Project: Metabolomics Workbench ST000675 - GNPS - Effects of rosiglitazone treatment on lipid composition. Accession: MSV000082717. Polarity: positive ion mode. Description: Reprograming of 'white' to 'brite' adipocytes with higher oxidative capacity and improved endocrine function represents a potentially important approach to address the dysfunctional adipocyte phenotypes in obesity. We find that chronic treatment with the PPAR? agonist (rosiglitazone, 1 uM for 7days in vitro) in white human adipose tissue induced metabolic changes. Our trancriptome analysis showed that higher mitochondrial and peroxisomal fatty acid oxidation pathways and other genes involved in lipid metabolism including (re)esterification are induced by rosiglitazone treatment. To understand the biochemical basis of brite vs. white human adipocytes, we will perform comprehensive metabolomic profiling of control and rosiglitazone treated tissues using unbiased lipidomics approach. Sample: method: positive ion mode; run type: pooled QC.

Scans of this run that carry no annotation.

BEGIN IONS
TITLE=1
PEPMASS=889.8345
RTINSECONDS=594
578.5244 100
577.5203 53
872.7436 25
88.1138 15
576.5062 13
575.5043 7
602.5228 5
616.5043 4
604.5392 4
615.4987 2
590.4904 2
601.5190 2
89.1170 2
603.5402 1
589.4835 1
313.2755 1
END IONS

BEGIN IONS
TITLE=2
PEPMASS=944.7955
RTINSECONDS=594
623.5052 100
599.5051 58
927.7430 35
647.5045 29
625.5206 27
337.2755 14
645.4881 9
649.5209 8
597.4906 8
287.2375 6
269.2277 5
203.1802 5
339.2921 4
621.4855 3
311.2379 3
361.2756 3
909.7281 3
671.5007 2
END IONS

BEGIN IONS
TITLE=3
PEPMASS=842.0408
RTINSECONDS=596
547.4721 100
823.8134 92
809.7642 91
END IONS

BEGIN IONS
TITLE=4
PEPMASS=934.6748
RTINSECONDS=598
934.6692 100
849.6942 38
876.7191 31
926.7405 10
917.7391 10
876.6809 5
527.3055 4
916.8389 4
852.6946 3
749.4194 3
471.2321 3
613.4930 3
600.5262 3
613.5157 2
588.5209 2
578.4996 2
916.8704 2
899.8427 2
END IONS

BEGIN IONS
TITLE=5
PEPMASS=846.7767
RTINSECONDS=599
829.7170 100
551.4940 96
549.4816 93
550.4912 93
573.4816 84
601.5106 63
575.4955 62
548.4761 53
572.4763 51
547.4669 50
574.4905 46
600.5086 34
546.4595 27
577.5115 26
576.5074 19
811.7064 18
603.5262 18
571.4730 17
END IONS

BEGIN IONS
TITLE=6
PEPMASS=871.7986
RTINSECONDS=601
576.5045 100
854.7300 87
598.4902 85
574.4897 82
575.5018 60
573.4870 49
597.4863 44
600.5056 30
572.4747 17
836.7193 14
599.5026 13
261.2212 9
571.4722 8
602.5195 8
578.5200 7
313.2730 6
337.2736 5
243.2105 5
END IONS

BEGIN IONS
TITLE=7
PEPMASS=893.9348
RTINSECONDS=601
858.7280 100
828.6730 96
116.1440 94
576.5236 80
598.4913 67
876.6995 55
858.6785 50
574.4979 48
846.6688 47
578.5190 39
602.5290 36
575.3869 35
854.7410 33
597.4807 32
577.5251 31
876.7618 29
576.3878 27
619.5112 24
END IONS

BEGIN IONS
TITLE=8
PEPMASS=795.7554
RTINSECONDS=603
522.4604 100
496.4450 79
578.5226 70
550.4913 63
521.4567 54
495.4413 49
524.4764 31
549.4891 28
577.5200 24
523.4722 17
552.5080 12
494.4295 8
606.5540 6
551.5040 5
493.4254 5
778.7041 5
605.5511 2
265.2540 1
END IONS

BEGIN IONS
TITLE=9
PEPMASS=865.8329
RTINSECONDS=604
88.1135 100
552.5059 28
578.5223 22
577.5207 17
551.5065 15
89.1170 9
606.5530 8
552.5322 4
523.4676 4
583.3816 3
848.7108 3
605.5369 3
592.5178 3
578.5603 2
862.9104 2
550.4894 2
549.4943 2
548.4662 2
END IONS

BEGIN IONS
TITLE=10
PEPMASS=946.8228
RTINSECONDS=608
625.5200 100
601.5181 87
929.7607 34
647.5058 28
649.5177 17
339.2898 15
623.5032 12
599.5038 11
627.5352 10
673.5203 8
287.2374 6
269.2256 6
203.1791 6
311.2356 5
645.4900 4
651.5333 4
337.2763 3
911.7465 3
END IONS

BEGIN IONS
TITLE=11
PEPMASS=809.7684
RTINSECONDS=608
550.4931 100
564.5095 98
510.4616 97
536.4769 95
509.4581 50
549.4905 47
535.4736 43
538.4918 43
563.5039 39
524.4758 37
537.4888 23
522.4594 21
523.4748 19
578.5225 19
592.5360 15
577.5231 9
521.4547 8
792.7172 5
END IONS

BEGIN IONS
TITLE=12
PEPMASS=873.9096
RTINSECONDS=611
576.5044 100
600.5056 93
856.7456 82
575.5014 71
599.5022 59
574.4905 50
578.5215 42
602.5216 29
573.4875 29
577.5187 24
601.5190 13
838.7371 12
263.2368 6
261.2210 5
313.2735 4
870.9730 3
264.2402 3
604.5385 3
END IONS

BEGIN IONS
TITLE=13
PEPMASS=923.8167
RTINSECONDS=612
576.5067 100
602.5226 98
906.7625 86
575.5031 61
624.5077 55
578.5223 55
601.5197 53
604.5369 52
626.5231 52
650.5223 50
577.5176 38
603.5348 32
625.5157 28
623.5015 27
649.5198 19
313.2611 12
339.2909 11
622.4880 11
END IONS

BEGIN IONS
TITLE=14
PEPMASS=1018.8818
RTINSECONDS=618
1018.8810 100
1001.7028 45
88.1116 18
549.4916 9
1001.7543 7
550.4965 5
854.7434 5
854.7186 5
578.5220 4
822.7266 4
1000.6943 3
604.5402 3
677.4441 2
603.5325 2
576.4954 2
1001.6595 1
576.5276 1
575.4911 1
END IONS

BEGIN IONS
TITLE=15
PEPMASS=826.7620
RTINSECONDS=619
826.7717 100
552.5014 29
553.5076 19
551.5048 18
526.4810 17
580.5230 12
523.4683 10
549.4937 8
550.4949 8
524.4674 7
581.5270 6
579.5319 5
554.5312 5
525.4852 5
607.5308 5
577.5312 5
525.4639 4
554.5071 4
END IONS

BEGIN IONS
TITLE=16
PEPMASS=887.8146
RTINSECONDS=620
590.5186 100
600.5095 51
870.7654 50
589.5195 44
588.5078 34
869.8538 32
599.5068 29
602.5197 26
592.5408 22
587.5082 20
614.5193 10
601.5191 8
601.5396 7
591.5322 7
604.5492 6
566.5231 6
576.5138 6
564.5129 6
END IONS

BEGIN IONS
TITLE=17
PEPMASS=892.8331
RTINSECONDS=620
892.8260 100
88.1136 15
827.6659 6
575.3643 5
857.6929 5
577.5234 4
857.7328 3
575.5062 2
875.7651 2
605.5385 2
579.5179 2
578.5142 1
323.0953 1
552.5192 1
827.6439 1
576.4995 1
END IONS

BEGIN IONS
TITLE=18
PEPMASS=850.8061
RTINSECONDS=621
577.5106 100
576.5072 82
553.5103 45
552.5071 44
551.4967 41
550.4916 28
575.5038 24
579.5267 19
578.5225 19
549.4825 11
605.5421 10
604.5393 7
833.7511 4
548.4799 3
239.2377 2
313.2733 2
603.5352 2
314.2766 1
END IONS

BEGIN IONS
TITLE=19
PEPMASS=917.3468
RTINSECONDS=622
612.8832 100
917.3420 96
613.8901 68
611.8770 12
614.8950 6
END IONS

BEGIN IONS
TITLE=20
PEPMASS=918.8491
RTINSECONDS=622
613.8909 100
614.8952 18
612.8841 9
918.8431 6
88.1132 1
615.8942 1
END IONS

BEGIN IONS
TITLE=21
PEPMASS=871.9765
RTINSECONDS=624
574.4828 100
598.4911 61
574.5130 59
600.5107 57
854.7271 56
572.5637 44
576.4877 34
550.4905 33
784.5721 30
574.6004 30
575.4965 22
839.8207 21
588.5983 17
575.5109 17
626.5046 13
573.5186 13
573.4877 12
265.2784 12
END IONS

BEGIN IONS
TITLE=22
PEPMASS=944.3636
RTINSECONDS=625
944.3704 100
88.1139 47
633.5612 5
941.8098 3
883.7758 3
59.0632 2
END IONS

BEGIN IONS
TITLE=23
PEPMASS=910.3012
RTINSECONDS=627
601.5169 100
603.5320 94
606.8442 71
599.5059 62
608.8629 54
577.5178 48
607.8544 41
610.8716 39
609.8699 36
605.8476 35
627.5464 33
900.7845 27
627.5291 26
605.5587 22
883.7859 19
575.4972 11
609.8555 10
612.8712 8
END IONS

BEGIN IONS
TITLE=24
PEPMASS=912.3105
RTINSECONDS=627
912.3105 100
608.8574 28
609.8683 20
607.8513 19
610.8680 14
611.8860 10
612.8840 8
895.7784 3
591.5356 3
894.8594 2
613.8738 2
606.8361 2
625.5132 2
894.8868 2
269.2237 1
612.8583 1
611.8469 1
611.9144 1
END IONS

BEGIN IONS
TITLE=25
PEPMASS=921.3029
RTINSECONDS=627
921.2916 100
615.9003 29
616.9059 19
614.8869 15
613.9443 7
88.1118 6
577.5122 5
575.4978 4
616.8626 4
616.8724 2
END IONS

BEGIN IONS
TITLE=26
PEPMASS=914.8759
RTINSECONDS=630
615.5339 100
617.5519 82
601.5199 67
897.7922 29
627.5367 18
603.5359 12
591.5343 10
589.5195 10
629.5526 9
634.6487 6
599.4996 5
587.5054 4
641.5542 4
879.7789 3
896.8920 3
605.5424 2
613.5220 2
339.2887 2
END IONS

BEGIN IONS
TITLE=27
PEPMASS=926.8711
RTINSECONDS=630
627.5350 100
577.5192 86
653.5505 76
909.7908 76
603.5355 71
625.5198 25
629.5521 23
605.5485 21
315.2685 11
339.2904 10
891.7811 8
601.5184 7
579.5332 5
631.5652 5
289.2513 5
313.2736 5
297.2575 4
599.5002 4
END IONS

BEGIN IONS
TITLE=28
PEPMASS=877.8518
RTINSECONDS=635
578.5215 100
604.5383 86
577.5187 71
603.5348 54
576.5078 30
580.5380 27
575.5045 16
579.5347 15
860.7805 8
606.5540 4
265.2531 3
874.9902 2
605.5545 2
266.2570 2
313.2749 1
239.2379 1
339.2905 1
263.2371 1
END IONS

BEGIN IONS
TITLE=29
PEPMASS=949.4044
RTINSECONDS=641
949.4011 100
644.9431 30
645.9429 18
613.8879 13
612.8790 12
643.9228 6
88.1144 2
102.1298 2
646.9446 2
644.9896 2
643.9595 1
612.9114 1
END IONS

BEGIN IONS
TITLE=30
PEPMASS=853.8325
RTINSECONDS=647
580.5388 100
552.5073 57
579.5352 47
551.5030 32
608.5683 4
607.5685 1
239.2351 1
END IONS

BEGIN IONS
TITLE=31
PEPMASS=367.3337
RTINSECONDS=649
367.3388 100
280.0945 68
88.1148 34
147.1210 15
159.1144 11
105.0685 10
109.0974 9
81.0735 8
285.2552 7
161.1349 7
149.1352 5
147.1083 5
123.1166 2
89.1154 2
END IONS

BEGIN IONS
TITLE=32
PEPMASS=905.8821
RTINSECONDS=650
606.5536 100
604.5387 82
605.5507 52
603.5350 41
608.5690 19
632.5693 12
607.5655 9
578.5228 5
888.8107 5
631.5643 4
576.5074 4
575.5034 3
577.5210 2
265.2538 1
902.9361 1
341.3062 1
END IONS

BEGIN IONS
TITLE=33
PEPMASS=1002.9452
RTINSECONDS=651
1002.9597 100
1002.9304 67
116.1448 21
102.1297 11
88.1125 11
88.1185 5
END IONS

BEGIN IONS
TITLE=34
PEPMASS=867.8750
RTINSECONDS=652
580.5374 100
579.5339 71
253.2527 2
566.5242 1
594.5536 1
865.0396 1
254.2560 1
578.6838 1
END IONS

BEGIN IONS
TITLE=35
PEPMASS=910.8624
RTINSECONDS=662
910.8607 100
608.5676 33
636.5839 17
607.5754 14
606.5569 11
580.5443 10
831.5312 9
605.5541 9
609.5485 8
609.5782 7
581.5370 6
611.5750 5
637.6294 4
579.5363 4
607.5563 3
907.8597 3
635.5931 3
610.5711 3
END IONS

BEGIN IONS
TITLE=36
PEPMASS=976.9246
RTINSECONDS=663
976.9260 100
88.1132 12
100.1149 2
59.0647 1
END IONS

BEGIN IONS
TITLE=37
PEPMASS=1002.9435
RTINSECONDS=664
1002.9402 100
88.1138 15
901.7959 4
59.0681 1
88.0755 1
END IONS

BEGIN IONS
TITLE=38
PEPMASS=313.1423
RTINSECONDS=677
149.0215 100
91.0555 67
205.0912 30
313.1468 26
105.0310 3
END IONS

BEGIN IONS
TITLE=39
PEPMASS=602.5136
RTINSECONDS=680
602.5162 100
88.1136 54
585.3930 2
525.2337 1
212.1164 1
END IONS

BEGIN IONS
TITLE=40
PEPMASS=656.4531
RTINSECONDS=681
309.0469 100
591.3735 85
656.4503 41
281.0199 39
639.4335 31
621.4237 27
337.0835 19
639.3107 19
591.4000 18
579.3218 10
638.4688 8
252.9861 8
549.3036 8
621.4028 8
549.2850 7
596.1819 6
579.3443 6
296.9962 5
END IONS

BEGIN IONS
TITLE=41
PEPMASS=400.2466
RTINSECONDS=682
88.1142 100
74.0979 14
339.9716 8
279.9279 6
341.1023 1
END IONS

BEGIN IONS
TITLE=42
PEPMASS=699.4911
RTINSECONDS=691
699.4914 100
601.5182 27
579.5327 27
447.2474 4
639.1557 2
END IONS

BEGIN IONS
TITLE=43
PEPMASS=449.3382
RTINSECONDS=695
449.3443 100
59.0639 37
284.9836 13
284.9584 9
388.9773 7
369.2911 7
102.1270 5
389.0407 5
329.0004 3
323.0156 2
88.1112 1
END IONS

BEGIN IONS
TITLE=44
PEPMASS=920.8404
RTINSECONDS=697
920.8474 100
623.5777 59
647.6325 46
369.3511 19
621.6204 13
647.5787 13
903.8784 7
619.6011 6
903.8138 5
535.4716 4
367.3372 3
577.5134 3
565.5539 3
551.5059 2
599.5125 2
623.4974 2
605.5403 2
601.5070 2
END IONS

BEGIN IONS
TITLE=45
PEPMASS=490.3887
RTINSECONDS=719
490.3867 100
100.1139 37
88.1131 34
133.0836 8
473.2574 6
END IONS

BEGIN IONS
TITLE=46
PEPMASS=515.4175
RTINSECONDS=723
515.4153 100
455.2211 61
329.2207 41
437.2169 33
143.0155 26
102.1259 7
88.1142 7
455.2471 6
413.2602 4
115.0239 4
432.2744 3
414.2751 3
55.0203 2
116.1414 1
END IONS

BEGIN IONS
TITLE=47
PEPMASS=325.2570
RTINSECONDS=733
264.9880 100
88.1146 41
325.2594 30
222.9741 29
265.9871 13
223.9798 10
264.8960 7
238.1528 7
223.1066 4
107.9668 4
264.9542 4
208.1694 3
308.1668 3
266.9982 1
265.0346 1
242.1885 1
182.1248 1
181.0635 1
END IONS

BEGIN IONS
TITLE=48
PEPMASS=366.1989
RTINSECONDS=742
279.0942 100
88.1138 38
366.1954 23
296.9110 10
201.0489 10
314.9240 6
331.9521 4
263.0168 4
203.0536 3
223.1031 3
349.2385 2
280.9297 2
80.9529 1
END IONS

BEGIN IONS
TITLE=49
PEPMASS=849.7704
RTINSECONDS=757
849.7736 100
576.5068 32
550.4956 18
575.5025 15
578.5250 13
549.4843 11
552.5073 11
604.5380 7
551.4966 6
724.3448 2
577.5316 2
577.5131 1
789.6097 1
END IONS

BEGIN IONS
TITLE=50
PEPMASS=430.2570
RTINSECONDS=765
102.1280 100
88.1129 48
369.9749 7
369.8731 4
END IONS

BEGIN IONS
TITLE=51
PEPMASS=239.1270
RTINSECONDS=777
163.0750 100
105.0359 45
80.9498 20
59.0525 18
180.9800 14
197.0906 11
END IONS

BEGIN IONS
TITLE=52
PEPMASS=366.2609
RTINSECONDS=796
279.0934 100
88.1136 52
366.2632 12
201.0466 12
331.9578 4
223.1071 4
296.9146 2
263.0158 1
314.9235 1
END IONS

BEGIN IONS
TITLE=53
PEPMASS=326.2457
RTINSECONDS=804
265.9891 100
88.1138 52
223.9758 31
224.9801 20
309.2311 19
266.9817 15
266.9940 15
181.0147 9
265.9489 3
107.9696 2
END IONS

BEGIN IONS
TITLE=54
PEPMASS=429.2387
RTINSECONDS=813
429.2361 100
368.9696 26
102.1292 26
368.9892 21
88.1144 20
128.9527 12
324.9309 5
END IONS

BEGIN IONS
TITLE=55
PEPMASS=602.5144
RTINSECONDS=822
602.5153 100
88.1138 53
525.2210 8
212.1173 3
555.2627 2
537.2458 2
END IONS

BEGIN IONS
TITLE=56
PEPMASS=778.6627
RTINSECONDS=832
743.6213 100
778.6573 98
473.3295 29
221.0474 18
761.6266 14
725.6066 11
237.0426 5
461.2925 5
116.1441 5
731.5927 5
713.5765 4
760.6508 4
491.3436 4
489.3259 4
193.0157 3
209.0102 3
579.5306 2
END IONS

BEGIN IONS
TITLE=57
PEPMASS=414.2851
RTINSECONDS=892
88.1135 100
102.1285 13
378.9255 7
302.1471 4
353.9440 3
301.1430 3
396.9233 2
355.2666 2
74.0996 2
353.9629 1
301.1324 1
END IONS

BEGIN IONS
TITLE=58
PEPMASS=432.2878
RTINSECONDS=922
379.9197 100
415.2541 97
371.9791 89
102.1324 54
390.9838 49
371.9268 48
327.9182 38
119.0847 35
372.0482 27
294.9232 24
89.0589 23
414.9595 22
396.9458 21
220.9984 21
368.9533 20
311.9115 19
305.9966 19
284.9085 18
END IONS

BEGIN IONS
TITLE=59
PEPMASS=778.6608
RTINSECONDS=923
743.6221 100
778.6539 87
473.3317 32
221.0470 19
761.6285 15
725.6163 15
489.3295 9
461.2881 9
237.0414 6
760.6494 6
713.5739 5
116.1439 5
491.3393 5
193.0177 4
209.0118 3
579.5327 3
507.3284 2
731.5989 2
END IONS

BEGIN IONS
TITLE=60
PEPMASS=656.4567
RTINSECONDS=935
591.3735 100
656.4545 80
309.0449 71
281.0183 32
621.4043 32
639.4442 23
579.3551 22
549.3069 19
252.9847 16
621.4253 14
325.0404 13
337.0807 10
439.3793 8
596.2072 4
411.3389 4
383.3113 4
297.0163 3
639.4207 2
END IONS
